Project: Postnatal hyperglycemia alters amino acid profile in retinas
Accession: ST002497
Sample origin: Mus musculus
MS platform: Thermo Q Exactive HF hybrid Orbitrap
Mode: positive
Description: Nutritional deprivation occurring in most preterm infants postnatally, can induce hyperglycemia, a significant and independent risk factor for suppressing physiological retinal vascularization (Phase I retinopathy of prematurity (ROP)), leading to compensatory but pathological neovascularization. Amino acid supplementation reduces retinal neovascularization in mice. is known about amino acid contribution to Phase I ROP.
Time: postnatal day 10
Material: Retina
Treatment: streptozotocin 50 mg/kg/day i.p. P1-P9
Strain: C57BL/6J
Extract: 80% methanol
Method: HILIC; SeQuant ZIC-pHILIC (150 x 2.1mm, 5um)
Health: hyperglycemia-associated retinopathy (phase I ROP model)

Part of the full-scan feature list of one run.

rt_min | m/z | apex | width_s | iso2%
11.77 | 87.0740 | 6.4e4 | 14 | -
11.77 | 87.0003 | 5.9e4 | 13 | -
11.80 | 550.2055 | 3.8e5 | 9 | -
11.80 | 287.1362 | 2.8e5 | 11 | -
11.80 | 185.1227 | 2.2e5 | 9 | -
11.80 | 381.1028 | 2.2e5 | 14 | -
11.80 | 140.0106 | 2.1e5 | 29 | -
11.80 | 514.1356 | 1.5e5 | 12 | -
11.80 | 860.5798 | 1.2e5 | 17 | -
11.80 | 892.2803 | 1.1e5 | 15 | -
11.80 | 222.0286 | 8.1e4 | 15 | -
11.80 | 100.5302 | 7.6e4 | 42 | -
11.80 | 103.7798 | 7.5e4 | 13 | -
11.80 | 104.3634 | 6.8e4 | 17 | -
11.82 | 183.9819 | 3.3e5 | 14 | -
11.82 | 184.0362 | 1.7e5 | 14 | -
11.82 | 297.5879 | 1.7e5 | 11 | -
11.82 | 184.1526 | 7.7e4 | 17 | -
11.82 | 628.3248 | 7.3e4 | 14 | -
11.82 | 86.0895 | 6.3e4 | 9 | -
11.85 | 183.3841 | 1.8e5 | 8 | -
11.85 | 127.0866 | 1.7e5 | 17 | -
11.85 | 184.7655 | 1.6e5 | 11 | -
11.85 | 339.1424 | 1.3e5 | 11 | -
11.85 | 79.0423 | 1.2e5 | 17 | -
11.85 | 183.9061 | 8.8e4 | 19 | -
11.85 | 249.0534 | 8.3e4 | 17 | -
11.85 | 345.1053 | 7.9e4 | 7 | -
11.85 | 103.7779 | 6.4e4 | 12 | -
11.87 | 395.1610 | 2.5e5 | 18 | -
11.87 | 118.0864 | 2.1e5 | 14 | -
11.87 | 353.0514 | 8.2e4 | 7 | -
11.90 | 410.1796 | 3.1e5 | 10 | -
11.90 | 104.0328 | 2.2e5 | 13 | -
11.90 | 351.1094 | 1.5e5 | 10 | -
11.90 | 163.0710 | 1.5e5 | 16 | -
11.90 | 643.8205 | 1.3e5 | 7 | -
11.90 | 104.0835 | 8.3e4 | 17 | -
11.90 | 285.1187 | 7.9e4 | 13 | -
11.90 | 86.0171 | 6.5e4 | 15 | -
